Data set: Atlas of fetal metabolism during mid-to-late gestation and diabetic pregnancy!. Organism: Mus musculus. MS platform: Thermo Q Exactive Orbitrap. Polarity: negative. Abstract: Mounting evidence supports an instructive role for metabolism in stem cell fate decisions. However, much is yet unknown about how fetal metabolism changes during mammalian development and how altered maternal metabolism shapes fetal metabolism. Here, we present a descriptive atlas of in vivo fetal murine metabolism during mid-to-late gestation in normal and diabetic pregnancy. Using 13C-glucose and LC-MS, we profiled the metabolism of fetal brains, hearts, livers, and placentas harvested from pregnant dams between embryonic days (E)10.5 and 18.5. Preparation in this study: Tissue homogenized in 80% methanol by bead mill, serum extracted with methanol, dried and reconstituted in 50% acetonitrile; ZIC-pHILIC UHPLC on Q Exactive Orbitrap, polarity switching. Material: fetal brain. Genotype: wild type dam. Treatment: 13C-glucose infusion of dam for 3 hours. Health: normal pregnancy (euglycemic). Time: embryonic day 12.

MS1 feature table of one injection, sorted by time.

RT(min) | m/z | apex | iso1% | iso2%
8.56 | 429.0311 | 1.5e5 | 36 | -
8.56 | 562.0818 | 1.2e5 | - | -
8.56 | 253.0493 | 9.3e4 | - | -
8.56 | 73.0281 | 9.3e4 | - | -
8.56 | 182.9549 | 9.2e4 | - | -
8.56 | 286.0327 | 9.1e4 | - | -
8.56 | 431.0376 | 9.1e4 | - | -
8.56 | 120.0279 | 7.1e4 | - | -
8.56 | 202.0710 | 7.0e4 | - | -
8.56 | 404.0589 | 5.2e4 | - | -
8.56 | 290.9670 | 4.7e4 | - | -
8.56 | 212.5063 | 4.4e4 | - | -
8.56 | 448.0034 | 4.2e4 | - | -
8.56 | 94.9915 | 4.1e4 | - | -
8.56 | 447.9892 | 3.6e4 | - | -
8.56 | 503.9982 | 3.5e4 | - | -
8.56 | 91.0297 | 3.0e4 | - | -
8.56 | 425.7867 | 2.8e4 | - | -
8.56 | 74.9924 | 2.8e4 | - | -
8.56 | 339.0560 | 2.4e4 | - | -
8.56 | 159.0650 | 2.4e4 | - | -
8.56 | 226.0381 | 2.2e4 | - | -
8.62 | 492.0653 | 1.8e5 | - | -
8.62 | 398.1292 | 1.6e5 | 18 | -
8.62 | 115.0490 | 1.4e5 | - | -
8.62 | 193.0269 | 1.2e5 | - | -
8.62 | 182.8979 | 1.2e5 | - | -
8.62 | 233.0770 | 1.0e5 | - | -
8.62 | 373.0283 | 8.5e4 | - | -
8.62 | 139.9903 | 8.2e4 | - | -
8.62 | 567.0396 | 7.1e4 | - | -
8.62 | 454.5702 | 4.7e4 | - | -
8.62 | 464.0464 | 4.4e4 | - | -
8.62 | 184.8932 | 4.2e4 | - | -
8.62 | 140.0199 | 4.0e4 | - | -
8.62 | 589.0218 | 3.4e4 | - | -
8.62 | 184.9513 | 3.1e4 | - | -
8.62 | 182.9469 | 2.9e4 | - | -
8.62 | 94.9547 | 2.8e4 | - | -
8.62 | 210.1052 | 2.7e4 | - | -
8.62 | 78.9390 | 2.3e4 | - | -
8.62 | 182.9762 | 2.1e4 | - | -
8.67 | 140.0530 | 2.1e5 | - | -
8.67 | 179.9960 | 1.5e5 | - | -
8.67 | 103.0296 | 1.4e5 | - | -
8.67 | 219.9770 | 1.2e5 | - | -
8.67 | 144.9663 | 7.5e4 | - | -
8.67 | 323.0769 | 7.0e4 | - | -
8.67 | 260.0881 | 6.9e4 | - | -
8.67 | 140.0185 | 6.1e4 | - | -
8.67 | 139.9876 | 5.9e4 | - | -
8.67 | 708.0590 | 5.0e4 | - | -
8.67 | 136.9899 | 4.7e4 | - | -
8.67 | 172.0238 | 4.1e4 | - | -
8.67 | 145.0059 | 3.8e4 | - | -
8.67 | 120.0189 | 3.4e4 | - | -
8.67 | 240.0174 | 3.2e4 | - | -
8.67 | 276.0829 | 2.9e4 | - | -
8.67 | 464.0955 | 2.9e4 | - | -
8.67 | 116.0339 | 2.8e4 | - | -
8.67 | 350.0486 | 2.6e4 | - | -
8.67 | 200.0022 | 1.6e4 | - | -
8.72 | 422.0489 | 2.3e5 | - | -
8.72 | 161.9924 | 2.2e5 | - | -
8.72 | 444.0307 | 1.8e5 | - | -
8.72 | 340.9966 | 1.4e5 | - | -
8.72 | 563.0671 | 1.3e5 | - | -
8.72 | 217.9880 | 1.2e5 | - | -
8.72 | 141.0075 | 9.9e4 | - | -
8.72 | 351.0985 | 8.0e4 | - | -
8.72 | 223.9930 | 6.7e4 | - | -
8.72 | 167.9959 | 6.5e4 | - | -
8.72 | 180.0031 | 6.4e4 | - | -
8.72 | 295.0806 | 6.2e4 | - | -
8.72 | 201.0507 | 4.1e4 | - | -
8.72 | 195.9682 | 3.7e4 | - | -
8.72 | 179.9905 | 3.4e4 | - | -
8.72 | 448.1119 | 3.3e4 | - | -
8.72 | 184.9532 | 2.4e4 | - | -
8.77 | 347.0388 | 2.4e5 | 21 | 10
8.77 | 140.0556 | 2.4e5 | - | -
8.77 | 140.0291 | 2.1e5 | - | -
8.77 | 266.0875 | 1.6e5 | - | -
8.77 | 190.0345 | 1.5e5 | - | -
8.77 | 163.0235 | 1.2e5 | - | -
8.77 | 161.0077 | 9.8e4 | - | -
8.77 | 219.0611 | 8.9e4 | - | -
8.77 | 246.0246 | 8.2e4 | - | -
8.77 | 274.1402 | 6.9e4 | - | -
8.77 | 303.0938 | 4.5e4 | - | -
8.77 | 140.0212 | 4.3e4 | - | -
8.77 | 262.0244 | 4.0e4 | - | -
8.77 | 231.0266 | 4.0e4 | - | -
8.77 | 246.0722 | 3.6e4 | - | -
8.77 | 100.0389 | 2.1e4 | - | -
8.77 | 213.0772 | 1.9e4 | - | -
8.77 | 164.9538 | 1.8e4 | - | -
8.77 | 123.9006 | 1.7e4 | - | -
8.82 | 242.9903 | 1.7e5 | - | -
8.82 | 259.9699 | 1.7e5 | - | -
8.82 | 379.0067 | 1.6e5 | - | -
8.82 | 297.9547 | 1.2e5 | - | -
8.82 | 400.9884 | 1.2e5 | - | -
8.82 | 320.0744 | 4.3e4 | - | -
8.82 | 248.0768 | 3.7e4 | - | -
8.82 | 221.0592 | 3.7e4 | - | -
8.82 | 622.0673 | 3.4e4 | - | -
8.82 | 85.0029 | 3.4e4 | - | -
8.82 | 252.0382 | 3.4e4 | - | -
8.88 | 96.9572 | 1.4e5 | - | -
8.88 | 229.0108 | 1.3e5 | - | -
8.88 | 357.9465 | 1.2e5 | - | -
8.88 | 284.0075 | 1.1e5 | - | -
8.88 | 194.9957 | 1.1e5 | - | -
8.88 | 283.0232 | 1.0e5 | - | -
8.88 | 217.0455 | 8.0e4 | - | -
8.88 | 476.9831 | 6.6e4 | - | -
8.88 | 182.0083 | 6.4e4 | - | -
8.88 | 138.0183 | 6.2e4 | - | -
8.88 | 364.0644 | 6.0e4 | - | -
8.88 | 420.0204 | 5.1e4 | - | -
8.88 | 184.9667 | 4.9e4 | - | -
8.93 | 395.9995 | 2.3e5 | - | -
8.93 | 433.9412 | 1.9e5 | - | -
8.93 | 531.9177 | 1.7e5 | - | -
8.93 | 96.9424 | 1.7e5 | - | -
8.93 | 103.0022 | 1.6e5 | - | -
8.93 | 96.9649 | 1.2e5 | - | -
8.93 | 455.9234 | 9.1e4 | - | -
8.93 | 523.9972 | 7.3e4 | - | -
8.93 | 489.9918 | 6.3e4 | - | -
8.93 | 326.9878 | 6.1e4 | - | -
8.93 | 553.9004 | 5.5e4 | - | -
8.93 | 555.8629 | 5.5e4 | - | -
8.93 | 203.0662 | 5.4e4 | - | -
8.93 | 414.0101 | 4.6e4 | - | -
8.93 | 280.0350 | 4.5e4 | - | -
8.93 | 210.0067 | 3.9e4 | - | -
8.93 | 230.0297 | 2.1e4 | - | -
8.93 | 254.0331 | 1.9e4 | - | -
8.98 | 238.8934 | 1.5e5 | - | -
8.98 | 98.9724 | 1.5e5 | - | -
8.98 | 264.0718 | 1.5e5 | 25 | 20
8.98 | 220.8827 | 1.4e5 | - | -
8.98 | 122.9055 | 1.2e5 | - | -
8.98 | 118.9501 | 1.0e5 | - | -
8.98 | 194.9739 | 9.7e4 | - | -
8.98 | 194.9138 | 9.0e4 | - | -
8.98 | 629.8947 | 7.7e4 | - | -
8.98 | 182.8952 | 6.5e4 | - | -
8.98 | 318.8597 | 6.2e4 | - | -
8.98 | 387.1164 | 6.0e4 | - | -
8.98 | 253.9969 | 5.7e4 | - | -
8.98 | 651.8767 | 5.5e4 | - | -
8.98 | 136.9606 | 5.1e4 | - | -
8.98 | 265.0421 | 5.0e4 | - | -
8.98 | 255.9120 | 4.1e4 | - | -
8.98 | 232.9786 | 3.9e4 | - | -
8.98 | 274.9383 | 3.2e4 | - | -
8.98 | 167.0008 | 2.5e4 | - | -
8.98 | 653.8398 | 2.5e4 | - | -
8.98 | 78.9500 | 2.2e4 | - | -
8.98 | 409.1443 | 2.1e4 | - | -
8.98 | 89.0414 | 1.6e4 | - | -
9.03 | 132.9932 | 2.3e5 | 17 | 25
9.03 | 133.0063 | 2.3e5 | - | -
9.03 | 96.9933 | 2.2e5 | - | -
9.03 | 96.9587 | 2.0e5 | - | -
9.03 | 134.0571 | 1.9e5 | - | -
9.03 | 610.7978 | 1.6e5 | - | -
9.03 | 414.8448 | 1.6e5 | - | -
9.03 | 134.0334 | 1.5e5 | - | -
9.03 | 294.9268 | 1.5e5 | - | -
9.03 | 510.8584 | 1.4e5 | - | -
9.03 | 183.0278 | 1.2e5 | - | -
9.03 | 135.0609 | 1.2e5 | - | -
9.03 | 96.9437 | 1.2e5 | - | -
9.03 | 280.0125 | 1.2e5 | - | -
9.03 | 488.8757 | 1.2e5 | - | -
9.03 | 432.8551 | 1.1e5 | - | -
9.03 | 182.9908 | 1.1e5 | - | -
9.03 | 158.9240 | 1.0e5 | - | -
9.03 | 133.0001 | 9.7e4 | - | -
9.03 | 182.9548 | 9.1e4 | - | -
9.03 | 179.1183 | 8.5e4 | - | -
9.03 | 179.0290 | 8.3e4 | - | -
9.03 | 179.0802 | 7.9e4 | - | -
9.03 | 362.0486 | 7.2e4 | - | -
9.03 | 274.9804 | 6.4e4 | - | -
9.03 | 336.8699 | 6.3e4 | - | -
9.03 | 454.9748 | 5.9e4 | - | -
9.03 | 115.0158 | 4.5e4 | - | -
9.03 | 394.8450 | 4.1e4 | - | -
9.03 | 178.9389 | 3.7e4 | - | -
9.03 | 184.9888 | 3.5e4 | - | -
9.03 | 139.0056 | 3.0e4 | - | -
9.03 | 297.0107 | 2.6e4 | - | -
9.03 | 134.0267 | 2.4e4 | - | -
9.03 | 157.0858 | 2.2e4 | - | -
9.08 | 274.0247 | 1.9e5 | 31 | -
9.08 | 161.0442 | 1.8e5 | - | -
9.08 | 177.0028 | 1.3e5 | - | -
9.08 | 320.0662 | 1.3e5 | - | -
9.08 | 352.8891 | 1.2e5 | - | -
9.08 | 222.0608 | 1.2e5 | - | -
9.08 | 236.9017 | 1.1e5 | - | -
9.08 | 285.0182 | 1.1e5 | - | -
9.08 | 237.9800 | 1.1e5 | - | -
9.08 | 316.9532 | 9.9e4 | - | -
9.08 | 543.0286 | 9.8e4 | - | -
9.08 | 396.9906 | 8.4e4 | - | -
9.08 | 72.9915 | 6.9e4 | - | -
9.08 | 198.9166 | 6.6e4 | - | -
9.08 | 314.8794 | 6.2e4 | - | -
9.08 | 72.0157 | 6.1e4 | - | -
9.08 | 336.9529 | 6.0e4 | - | -
9.08 | 560.1383 | 5.8e4 | - | -
9.08 | 738.9822 | 5.7e4 | - | -
9.08 | 115.0350 | 5.7e4 | - | -
9.08 | 201.0369 | 5.3e4 | - | -
9.08 | 272.9231 | 5.1e4 | - | -
9.08 | 182.9960 | 4.8e4 | - | -
9.08 | 504.0095 | 4.6e4 | - | -
9.08 | 630.8159 | 4.6e4 | - | -
9.08 | 360.0086 | 4.5e4 | - | -
9.08 | 782.1425 | 4.4e4 | - | -
9.08 | 608.8349 | 4.4e4 | - | -
9.08 | 641.0048 | 4.1e4 | - | -
9.08 | 632.7798 | 4.0e4 | - | -
9.08 | 406.0314 | 3.8e4 | - | -
9.08 | 137.9390 | 3.8e4 | - | -
9.08 | 136.9481 | 3.6e4 | - | -
9.08 | 458.8514 | 3.2e4 | - | -
9.08 | 662.9875 | 3.1e4 | - | -
9.08 | 308.9677 | 3.0e4 | - | -
9.08 | 125.0230 | 2.6e4 | - | -
9.08 | 428.8559 | 2.6e4 | - | -
9.08 | 186.1126 | 2.2e4 | - | -
9.14 | 133.9743 | 1.9e5 | - | -
9.14 | 299.0141 | 1.3e5 | - | -
9.14 | 308.0565 | 1.3e5 | - | -
9.14 | 364.9434 | 1.2e5 | - | -
9.14 | 269.9771 | 1.2e5 | - | -
9.14 | 118.0122 | 1.1e5 | - | -
9.14 | 278.0301 | 1.0e5 | - | -
9.14 | 262.0318 | 7.8e4 | - | -
9.14 | 178.9902 | 7.5e4 | - | -
9.14 | 194.8718 | 7.0e4 | - | -
9.14 | 308.9912 | 6.8e4 | - | -
9.14 | 252.9724 | 5.5e4 | - | -
9.14 | 386.9684 | 5.4e4 | - | -
9.14 | 196.8936 | 4.9e4 | - | -
9.14 | 534.8029 | 4.7e4 | - | -
9.14 | 268.9734 | 4.0e4 | - | -
9.14 | 166.9739 | 3.9e4 | - | -
9.14 | 263.0370 | 3.8e4 | - | -
9.14 | 272.9467 | 3.8e4 | - | -
9.14 | 330.8784 | 3.7e4 | - | -
9.14 | 154.9949 | 3.7e4 | - | -
9.14 | 96.9548 | 3.4e4 | - | -
9.14 | 180.9508 | 3.4e4 | - | -
9.14 | 295.0235 | 3.2e4 | - | -
9.14 | 355.0095 | 3.2e4 | - | -
9.14 | 351.0365 | 2.8e4 | - | -
9.14 | 601.9865 | 2.5e4 | - | -
9.14 | 220.1459 | 1.9e4 | - | -
9.19 | 480.9807 | 1.9e5 | - | -
9.19 | 395.0624 | 1.2e5 | - | -
9.19 | 387.0089 | 1.2e5 | - | -
9.19 | 134.0108 | 1.0e5 | - | -
9.19 | 338.9877 | 7.9e4 | - | -
9.19 | 305.0181 | 5.7e4 | - | -
9.19 | 292.0425 | 5.6e4 | - | -
9.19 | 306.0216 | 5.4e4 | - | -
9.19 | 454.8374 | 5.0e4 | - | -
9.19 | 200.9853 | 4.8e4 | - | -
9.19 | 532.8407 | 4.8e4 | - | -
9.19 | 312.9766 | 4.4e4 | - | -
9.19 | 236.9871 | 4.4e4 | - | -
9.19 | 270.0283 | 4.2e4 | - | -
9.19 | 293.0458 | 3.5e4 | - | -
9.19 | 232.9014 | 3.0e4 | - | -
9.19 | 362.9950 | 2.6e4 | - | -
9.19 | 410.9529 | 2.4e4 | - | -
9.19 | 378.8856 | 2.4e4 | - | -
9.24 | 303.0114 | 1.8e5 | - | -
9.24 | 319.0426 | 1.0e5 | - | -
9.24 | 304.0147 | 8.1e4 | - | -
9.24 | 348.0245 | 7.8e4 | - | -
9.24 | 402.9672 | 6.8e4 | - | -
9.24 | 243.9855 | 6.7e4 | - | -
9.24 | 336.8864 | 6.6e4 | - | -
9.24 | 484.0151 | 5.5e4 | - | -
9.24 | 434.8629 | 5.2e4 | - | -
9.24 | 502.9501 | 5.0e4 | - | -
9.24 | 250.9714 | 4.2e4 | - | -
9.24 | 152.9257 | 3.8e4 | - | -
9.24 | 425.0371 | 2.6e4 | - | -
9.24 | 386.0151 | 2.4e4 | - | -
9.24 | 276.8945 | 1.8e4 | - | -
9.29 | 242.0331 | 1.6e5 | - | -
9.29 | 380.0217 | 1.3e5 | - | -
9.29 | 535.0355 | 9.1e4 | - | -
9.29 | 426.9126 | 5.0e4 | - | -
9.29 | 522.0388 | 4.6e4 | - | -
9.29 | 461.0345 | 4.1e4 | - | -
9.29 | 190.9506 | 4.1e4 | - | -
9.29 | 304.9814 | 3.8e4 | - | -
9.29 | 207.0222 | 3.4e4 | - | -
9.29 | 213.0773 | 2.2e4 | - | -
9.35 | 422.0250 | 1.4e5 | - | -
9.35 | 368.9991 | 1.0e5 | - | -
9.35 | 182.0116 | 9.9e4 | - | -
9.35 | 346.9468 | 8.5e4 | - | -
9.35 | 328.9362 | 6.2e4 | - | -
9.35 | 228.9957 | 6.1e4 | - | -
9.35 | 326.9727 | 5.8e4 | - | -
9.35 | 120.5120 | 4.8e4 | - | -
9.35 | 390.9535 | 4.2e4 | - | -
9.35 | 364.9571 | 2.6e4 | - | -
9.35 | 313.8704 | 2.4e4 | - | -
9.35 | 295.9641 | 2.1e4 | - | -
9.40 | 570.0627 | 2.4e5 | - | -
9.40 | 282.0196 | 2.3e5 | 50 | -
9.40 | 361.0073 | 2.1e5 | - | -
9.40 | 195.9173 | 8.3e4 | - | -
9.40 | 283.5246 | 7.8e4 | 42 | -
9.40 | 283.0228 | 6.9e4 | - | -
9.40 | 184.0003 | 6.8e4 | - | -
9.40 | 294.0458 | 6.2e4 | - | -
9.40 | 285.0297 | 6.1e4 | - | -
9.40 | 685.0048 | 6.0e4 | - | -
9.40 | 403.9848 | 4.4e4 | - | -
9.40 | 587.0282 | 4.1e4 | - | -
9.40 | 178.9020 | 4.1e4 | - | -
9.40 | 226.0018 | 4.1e4 | - | -
9.40 | 217.9731 | 4.0e4 | - | -
9.40 | 403.7965 | 3.9e4 | - | -
9.40 | 181.0131 | 3.2e4 | - | -
9.40 | 158.9427 | 3.0e4 | - | -
9.45 | 425.0795 | 1.2e5 | - | -
9.45 | 195.9817 | 1.1e5 | - | -
9.45 | 491.0450 | 8.9e4 | - | -
9.45 | 97.4910 | 7.3e4 | - | -
9.45 | 196.9901 | 7.3e4 | - | -
9.45 | 183.0033 | 6.7e4 | - | -
9.45 | 195.9835 | 6.5e4 | - | -
9.45 | 374.0026 | 6.0e4 | - | -
9.45 | 195.9623 | 5.9e4 | - | -
9.45 | 219.9771 | 4.8e4 | - | -
9.45 | 149.9852 | 4.6e4 | - | -
9.45 | 195.9794 | 4.1e4 | - | -
9.45 | 207.0034 | 3.9e4 | - | -
9.45 | 207.0924 | 3.9e4 | - | -
9.45 | 123.9693 | 3.2e4 | - | -
9.45 | 184.9512 | 3.0e4 | - | -
9.45 | 124.0013 | 3.0e4 | - | -
9.51 | 176.0188 | 1.8e5 | - | -
9.51 | 241.0110 | 1.8e5 | - | -
9.51 | 79.9556 | 1.4e5 | - | -
9.51 | 371.9453 | 1.1e5 | - | -
9.51 | 183.0299 | 1.1e5 | - | -
9.51 | 135.0696 | 8.7e4 | - | -
9.51 | 139.0134 | 7.7e4 | - | -
9.51 | 104.0339 | 7.6e4 | - | -
9.51 | 723.9112 | 7.1e4 | - | -
9.51 | 369.9561 | 6.8e4 | - | -
9.51 | 353.9351 | 6.1e4 | - | -
9.51 | 536.0675 | 5.9e4 | - | -
9.51 | 106.9793 | 4.7e4 | - | -
9.51 | 94.9915 | 4.3e4 | - | -
9.51 | 701.9400 | 3.4e4 | - | -
9.51 | 388.0184 | 3.0e4 | - | -
9.51 | 125.0051 | 2.7e4 | - | -
9.51 | 102.0627 | 2.7e4 | - | -
9.51 | 546.5005 | 2.7e4 | - | -
9.51 | 447.9334 | 2.5e4 | - | -
9.51 | 135.0070 | 2.1e4 | - | -
9.51 | 365.0599 | 1.8e4 | - | -
9.51 | 114.9566 | 1.8e4 | - | -
9.57 | 625.9336 | 2.0e5 | 38 | 22
9.57 | 134.0458 | 1.7e5 | 19 | -
9.57 | 530.9652 | 1.4e5 | 34 | -
9.57 | 543.9332 | 1.3e5 | - | -
9.57 | 284.9775 | 1.2e5 | 20 | -
9.57 | 545.9666 | 1.1e5 | 20 | -
9.57 | 565.9591 | 1.0e5 | 52 | -
9.57 | 570.9619 | 9.8e4 | 34 | -
9.57 | 532.9735 | 9.2e4 | - | -
9.57 | 506.2892 | 8.2e4 | - | -
9.57 | 158.9237 | 7.3e4 | - | -
9.57 | 264.9797 | 7.1e4 | 45 | -
9.57 | 770.4696 | 5.0e4 | - | -
9.57 | 265.9835 | 4.8e4 | - | -
9.57 | 135.0242 | 4.7e4 | - | -
9.57 | 134.9598 | 4.6e4 | - | -
9.57 | 323.0276 | 4.2e4 | - | -
9.57 | 781.4561 | 4.1e4 | 63 | -
9.57 | 429.0306 | 3.8e4 | - | -
9.57 | 271.4635 | 3.7e4 | - | -
